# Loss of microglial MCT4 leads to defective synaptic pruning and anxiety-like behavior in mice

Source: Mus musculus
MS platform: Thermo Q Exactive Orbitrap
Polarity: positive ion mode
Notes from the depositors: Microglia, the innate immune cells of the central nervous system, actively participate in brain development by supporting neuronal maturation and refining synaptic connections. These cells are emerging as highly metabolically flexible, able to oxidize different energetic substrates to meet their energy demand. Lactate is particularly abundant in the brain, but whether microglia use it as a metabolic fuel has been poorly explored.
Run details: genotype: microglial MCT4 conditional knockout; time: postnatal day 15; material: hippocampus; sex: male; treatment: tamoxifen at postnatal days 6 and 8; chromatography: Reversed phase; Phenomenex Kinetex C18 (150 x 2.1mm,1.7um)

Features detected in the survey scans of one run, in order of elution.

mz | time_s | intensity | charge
101.074 | 165 | 4.1e3 | -
84.067 | 165 | 3.5e3 | -
83.068 | 165 | 2.9e3 | -
87.622 | 165 | 2.9e3 | -
594.377 | 165 | 2.8e3 | -
547.528 | 165 | 2.6e3 | -
84.945 | 165 | 2.6e3 | -
92.732 | 165 | 2.5e3 | -
86.283 | 165 | 2.5e3 | -
497.344 | 166 | 5.2e4 | 1
89.953 | 166 | 3.8e3 | -
368.353 | 166 | 2.6e3 | -
69.045 | 166 | 5.9e4 | -
83.058 | 166 | 1.5e4 | -
87.398 | 166 | 3.7e3 | -
85.281 | 166 | 3.2e3 | -
864.648 | 166 | 2.9e3 | -
81.505 | 167 | 5.1e3 | -
496.340 | 167 | 2.0e5 | -
840.555 | 167 | 2.2e4 | 1
85.505 | 167 | 4.5e3 | -
820.583 | 167 | 3.7e3 | -
221.994 | 167 | 2.5e3 | -
256.264 | 168 | 2.5e5 | 1
740.523 | 168 | 6.2e4 | 1
110.522 | 168 | 6.0e3 | -
85.040 | 168 | 2.9e3 | -
82.279 | 168 | 2.8e3 | -
224.988 | 168 | 4.0e3 | -
87.836 | 168 | 3.9e3 | -
83.168 | 168 | 3.2e3 | -
89.729 | 168 | 2.6e3 | -
766.539 | 169 | 1.5e5 | 1
84.508 | 169 | 3.4e4 | -
81.505 | 169 | 4.8e3 | -
534.296 | 169 | 4.0e3 | -
84.945 | 169 | 3.9e3 | -
85.281 | 169 | 3.3e3 | -
822.530 | 169 | 3.2e3 | -
87.398 | 169 | 2.8e3 | -
87.622 | 169 | 2.8e3 | -
410.733 | 169 | 2.7e3 | -
410.848 | 169 | 2.5e3 | -
791.625 | 169 | 2.3e3 | -
265.253 | 169 | 7.0e4 | -
247.242 | 169 | 2.0e4 | -
70.568 | 169 | 1.2e4 | -
359.241 | 169 | 5.8e3 | -
631.114 | 169 | 4.8e3 | -
72.044 | 169 | 4.4e3 | -
118.065 | 169 | 4.2e3 | -
812.521 | 169 | 3.5e3 | -
128.107 | 169 | 3.0e3 | -
142.123 | 169 | 2.6e3 | -
114.055 | 169 | 2.6e3 | -
74.071 | 170 | 5.6e4 | -
84.057 | 170 | 1.8e4 | -
89.507 | 170 | 6.4e3 | -
518.322 | 170 | 4.8e3 | -
110.522 | 170 | 4.7e3 | -
69.069 | 170 | 3.0e3 | -
302.215 | 170 | 2.6e3 | -
124.087 | 170 | 1.2e5 | -
478.293 | 170 | 3.3e3 | -
633.113 | 170 | 2.3e3 | -
140.082 | 171 | 2.4e4 | -
179.093 | 171 | 1.2e4 | -
123.055 | 171 | 8.9e3 | -
267.269 | 171 | 6.0e3 | -
107.070 | 171 | 3.8e3 | -
87.836 | 171 | 3.7e3 | -
736.492 | 171 | 3.6e3 | -
132.033 | 171 | 3.0e3 | -
138.058 | 171 | 2.8e3 | -
393.741 | 171 | 2.2e3 | -
144.982 | 171 | 6.9e5 | -
101.071 | 171 | 5.1e5 | -
105.042 | 171 | 3.1e5 | 1
146.981 | 171 | 3.1e5 | -
809.589 | 171 | 8.9e4 | -
764.524 | 171 | 8.9e4 | 1
790.539 | 171 | 7.7e4 | 1
114.066 | 171 | 6.1e4 | 1
610.185 | 171 | 3.5e4 | 1
79.990 | 171 | 3.3e4 | -
122.925 | 171 | 3.1e4 | -
274.873 | 171 | 1.2e4 | -
762.509 | 171 | 9.3e3 | -
106.951 | 171 | 9.3e3 | -
89.841 | 171 | 8.1e3 | -
395.368 | 171 | 6.9e3 | -
290.847 | 171 | 5.6e3 | -
108.081 | 171 | 5.3e3 | -
84.945 | 171 | 4.3e3 | -
89.953 | 171 | 4.2e3 | -
85.505 | 171 | 3.9e3 | -
87.622 | 171 | 3.1e3 | -
81.988 | 171 | 3.0e3 | -
510.784 | 171 | 2.8e3 | -
89.729 | 171 | 2.7e3 | -
782.598 | 171 | 2.5e3 | -
400.379 | 171 | 2.5e3 | -
92.732 | 171 | 2.4e3 | -
786.505 | 171 | 2.4e3 | -
766.572 | 171 | 2.4e3 | -
125.084 | 171 | 2.3e3 | -
342.861 | 171 | 2.2e3 | -
74.097 | 172 | 2.1e4 | -
84.058 | 172 | 1.9e4 | -
89.507 | 172 | 5.5e3 | -
528.309 | 172 | 4.8e3 | 1
622.409 | 172 | 2.2e3 | -
275.278 | 172 | 2.5e3 | -
69.045 | 173 | 3.9e4 | -
74.071 | 173 | 3.1e4 | -
558.319 | 173 | 1.0e4 | 1
824.557 | 173 | 2.4e3 | -
797.529 | 173 | 2.2e3 | -
356.201 | 173 | 7.4e3 | 1
226.180 | 173 | 7.0e3 | -
308.295 | 173 | 4.2e3 | -
152.047 | 174 | 3.0e3 | -
393.352 | 174 | 2.2e3 | -
81.045 | 174 | 8.8e4 | -
113.071 | 174 | 6.9e4 | -
110.020 | 174 | 5.9e4 | -
85.040 | 174 | 5.2e4 | -
140.082 | 174 | 5.1e4 | -
95.060 | 174 | 1.6e4 | -
98.071 | 174 | 9.7e3 | -
411.363 | 174 | 7.4e3 | 1
97.076 | 174 | 6.5e3 | -
117.066 | 174 | 6.2e3 | -
89.507 | 174 | 4.7e3 | -
120.056 | 174 | 4.6e3 | -
94.053 | 174 | 2.5e3 | -
179.093 | 175 | 1.8e4 | -
383.331 | 175 | 1.2e4 | -
381.316 | 176 | 4.6e3 | -
84.945 | 176 | 2.4e3 | -
83.168 | 177 | 4.3e3 | -
384.335 | 177 | 3.9e3 | -
89.617 | 177 | 3.7e3 | -
270.279 | 177 | 4.8e4 | 1
84.064 | 178 | 7.0e4 | -
228.196 | 178 | 8.4e3 | -
244.191 | 178 | 5.3e3 | -
226.181 | 178 | 4.7e3 | -
110.020 | 178 | 5.5e4 | -
102.066 | 178 | 1.2e4 | -
274.274 | 178 | 1.1e4 | -
132.531 | 178 | 8.8e3 | -
836.522 | 178 | 6.9e3 | -
290.269 | 178 | 2.8e3 | -
164.137 | 178 | 2.5e3 | -
381.330 | 178 | 2.4e3 | -
369.352 | 179 | 4.9e4 | 1
84.058 | 179 | 1.9e4 | -
358.217 | 179 | 1.3e4 | 1
144.976 | 179 | 5.6e3 | -
298.347 | 179 | 2.2e3 | -
89.729 | 179 | 2.1e3 | -
117.066 | 179 | 2.3e3 | -
334.311 | 180 | 7.2e3 | -
101.071 | 181 | 4.7e5 | -
84.044 | 181 | 3.0e4 | -
256.264 | 181 | 7.0e3 | -
464.316 | 181 | 5.4e3 | -
301.285 | 181 | 4.7e3 | -
85.393 | 181 | 3.9e3 | -
89.953 | 181 | 3.3e3 | -
837.526 | 181 | 3.1e3 | -
85.169 | 181 | 2.5e3 | -
81.617 | 181 | 2.4e3 | -
283.264 | 181 | 2.3e3 | -
152.057 | 181 | 2.2e3 | -
132.056 | 181 | 2.1e3 | -
103.075 | 181 | 2.8e3 | -
284.295 | 182 | 6.7e4 | 1
366.374 | 182 | 6.4e4 | 1
270.279 | 182 | 1.1e4 | -
132.004 | 182 | 5.7e3 | -
338.342 | 182 | 1.5e4 | -
144.988 | 182 | 4.9e3 | -
847.545 | 182 | 4.3e3 | -
84.284 | 182 | 3.7e3 | -
136.048 | 182 | 2.5e3 | -
414.334 | 182 | 2.4e3 | -
384.348 | 183 | 2.1e4 | 1
296.295 | 183 | 1.6e4 | -
342.337 | 183 | 6.8e3 | -
789.526 | 183 | 4.6e3 | -
100.063 | 183 | 4.1e3 | -
368.353 | 183 | 3.0e3 | -
84.057 | 183 | 1.9e4 | -
88.112 | 183 | 8.0e3 | -
110.522 | 183 | 7.5e3 | -
328.321 | 183 | 6.6e3 | -
101.068 | 183 | 5.3e3 | -
81.988 | 183 | 4.9e3 | -
105.039 | 183 | 4.6e3 | -
105.046 | 183 | 3.4e3 | -
158.964 | 183 | 3.0e3 | -
112.021 | 183 | 2.3e3 | -
103.955 | 184 | 3.3e4 | -
258.900 | 184 | 1.1e4 | -
145.980 | 184 | 8.3e3 | -
242.926 | 184 | 6.5e3 | -
426.822 | 184 | 4.7e3 | -
86.059 | 184 | 4.4e3 | -
494.810 | 184 | 4.3e3 | -
138.058 | 184 | 4.3e3 | -
342.861 | 184 | 4.2e3 | -
406.330 | 184 | 4.2e3 | -
81.505 | 184 | 4.2e3 | -
410.849 | 184 | 4.0e3 | -
89.953 | 184 | 3.9e3 | -
339.346 | 184 | 3.9e3 | -
562.798 | 184 | 3.4e3 | -
394.875 | 184 | 3.4e3 | -
170.089 | 184 | 3.2e3 | -
292.845 | 184 | 3.1e3 | -
85.169 | 184 | 3.0e3 | -
478.836 | 184 | 3.0e3 | -
510.784 | 184 | 2.9e3 | -
816.554 | 184 | 2.9e3 | -
213.983 | 184 | 2.8e3 | -
84.731 | 184 | 2.6e3 | -
87.399 | 184 | 2.6e3 | -
701.410 | 184 | 2.5e3 | -
151.123 | 184 | 2.5e3 | -
854.568 | 184 | 2.4e3 | -
326.887 | 184 | 2.4e3 | -
208.016 | 184 | 2.3e3 | -
153.139 | 184 | 1.1e5 | -
748.529 | 184 | 1.1e5 | 1
774.544 | 184 | 8.7e4 | 1
84.508 | 184 | 2.6e4 | -
752.560 | 184 | 2.3e4 | 1
780.554 | 184 | 2.3e4 | -
798.542 | 184 | 2.2e4 | 1
820.526 | 184 | 1.8e4 | 1
105.954 | 184 | 1.4e4 | -
770.511 | 184 | 1.3e4 | -
274.873 | 184 | 1.2e4 | -
84.619 | 184 | 1.2e4 | -
114.092 | 184 | 1.1e4 | -
81.393 | 184 | 1.1e4 | -
87.062 | 184 | 1.1e4 | -
137.046 | 184 | 1.1e4 | -
772.528 | 184 | 9.8e3 | 1
846.541 | 184 | 9.7e3 | -
290.847 | 184 | 8.2e3 | -
89.841 | 184 | 8.2e3 | -
156.042 | 184 | 6.9e3 | -
85.393 | 184 | 5.4e3 | -
84.284 | 184 | 5.2e3 | -
217.105 | 184 | 5.1e3 | -
93.057 | 184 | 5.1e3 | -
230.248 | 184 | 5.1e3 | -
844.526 | 184 | 5.0e3 | 1
354.319 | 184 | 5.0e3 | -
84.911 | 184 | 4.9e3 | -
779.577 | 184 | 4.3e3 | -
173.079 | 184 | 3.9e3 | -
81.617 | 184 | 3.9e3 | -
450.358 | 184 | 3.5e3 | -
666.604 | 184 | 3.3e3 | -
400.379 | 184 | 2.9e3 | -
87.836 | 184 | 2.8e3 | -
358.835 | 184 | 2.8e3 | -
837.613 | 184 | 2.7e3 | -
442.796 | 184 | 2.3e3 | -
86.283 | 184 | 2.2e3 | -
189.053 | 184 | 2.2e3 | -
84.044 | 185 | 4.8e4 | -
74.097 | 185 | 3.2e4 | -
207.124 | 185 | 1.1e4 | -
763.511 | 185 | 6.1e3 | -
839.636 | 185 | 4.9e3 | -
101.074 | 185 | 4.8e3 | -
81.505 | 185 | 4.5e3 | -
228.233 | 185 | 4.5e3 | -
86.059 | 185 | 3.9e3 | -
176.056 | 185 | 3.9e3 | -
114.055 | 185 | 3.6e3 | -
760.657 | 185 | 3.5e3 | -
716.523 | 185 | 3.4e3 | 1
252.175 | 185 | 3.3e3 | -
89.729 | 185 | 3.1e3 | -
288.290 | 185 | 3.0e3 | -
397.325 | 185 | 3.0e3 | -
857.587 | 185 | 2.7e3 | 1
797.589 | 185 | 2.5e3 | -
310.311 | 185 | 5.3e3 | -
69.045 | 186 | 7.0e4 | -
399.326 | 186 | 9.9e3 | -
89.507 | 186 | 5.0e3 | -
110.522 | 187 | 5.9e3 | -
664.458 | 187 | 4.0e3 | -
379.300 | 187 | 2.8e3 | -
86.097 | 188 | 3.0e4 | -
105.042 | 188 | 5.5e5 | -
114.066 | 188 | 1.2e5 | -
74.071 | 188 | 1.1e5 | -
79.990 | 188 | 4.6e4 | -
103.955 | 188 | 2.1e4 | -
375.215 | 188 | 6.4e3 | -
101.074 | 188 | 5.1e3 | -
296.295 | 188 | 4.2e3 | -
330.247 | 188 | 3.9e3 | -
83.168 | 188 | 3.7e3 | -
99.092 | 188 | 2.6e3 | -
120.081 | 188 | 2.3e3 | -
189.053 | 188 | 2.2e3 | -
74.072 | 189 | 1.6e4 | -
365.321 | 189 | 1.0e4 | -
680.481 | 189 | 5.1e3 | 1
100.063 | 189 | 3.7e3 | -
381.316 | 190 | 2.6e4 | 1
83.058 | 190 | 1.3e4 | -
663.454 | 190 | 8.9e3 | -
102.091 | 191 | 4.0e4 | -
74.097 | 191 | 3.3e4 | -
319.264 | 191 | 1.1e4 | -
105.111 | 191 | 1.1e4 | -
88.112 | 191 | 1.1e4 | -
356.201 | 191 | 4.7e3 | -
100.076 | 191 | 4.3e3 | -
118.123 | 191 | 4.2e3 | -
105.038 | 191 | 3.3e3 | -
90.055 | 191 | 2.8e3 | -
454.294 | 191 | 2.6e3 | -
84.058 | 191 | 1.6e4 | -
101.068 | 191 | 4.2e3 | -
89.507 | 191 | 3.8e3 | -
685.436 | 191 | 3.0e3 | -
85.393 | 191 | 3.0e3 | -
116.071 | 191 | 2.9e3 | -
254.191 | 191 | 2.6e3 | -
102.068 | 192 | 6.0e3 | -
370.217 | 192 | 4.6e3 | -
125.084 | 192 | 2.3e3 | -
385.347 | 192 | 2.2e4 | 1
84.508 | 192 | 1.9e4 | -
367.336 | 192 | 1.7e4 | 1
136.022 | 192 | 1.5e4 | -
84.619 | 192 | 8.2e3 | -
846.542 | 192 | 6.4e3 | -
330.337 | 192 | 4.4e3 | -
81.617 | 192 | 2.6e3 | -
745.558 | 192 | 2.4e3 | -
89.729 | 192 | 2.2e3 | -
99.055 | 193 | 4.5e3 | -
409.383 | 193 | 2.4e3 | -
199.181 | 193 | 7.0e3 | -
138.058 | 193 | 6.3e3 | -
100.063 | 193 | 5.7e3 | -
94.053 | 193 | 2.3e3 | -
170.097 | 194 | 4.8e5 | 1
124.087 | 194 | 2.2e5 | -
84.044 | 194 | 6.7e4 | -
171.149 | 194 | 4.5e4 | 1
102.074 | 194 | 2.9e4 | -
522.356 | 194 | 1.8e4 | 1
372.233 | 194 | 1.7e4 | -
84.057 | 194 | 1.5e4 | -
213.147 | 194 | 1.5e4 | -
80.050 | 194 | 6.8e3 | -
120.048 | 194 | 4.9e3 | -
101.075 | 194 | 4.8e3 | -
184.112 | 194 | 4.1e3 | -
84.284 | 194 | 3.8e3 | -
800.548 | 194 | 3.4e3 | -
480.309 | 194 | 2.4e3 | -
105.042 | 194 | 5.3e5 | -
104.107 | 194 | 1.5e5 | -
114.066 | 194 | 1.5e5 | 1
118.086 | 194 | 2.5e4 | 1
152.022 | 194 | 1.7e4 | -
365.321 | 194 | 1.1e4 | 1
124.923 | 194 | 8.8e3 | -
187.127 | 194 | 8.5e3 | -
136.048 | 194 | 4.8e3 | -
442.797 | 194 | 3.1e3 | -
179.064 | 194 | 3.0e3 | -
510.784 | 194 | 2.9e3 | -
130.050 | 194 | 2.7e3 | -
342.337 | 195 | 8.5e3 | -
106.046 | 196 | 2.8e4 | -
89.507 | 196 | 4.0e3 | -
69.045 | 196 | 2.0e5 | -
116.107 | 196 | 6.0e4 | -
110.020 | 196 | 5.4e4 | -
132.077 | 196 | 5.0e4 | -
74.097 | 196 | 3.5e4 | -
176.092 | 196 | 5.7e3 | -
104.071 | 196 | 4.6e3 | -
404.150 | 196 | 3.7e3 | -
101.067 | 196 | 3.3e3 | -
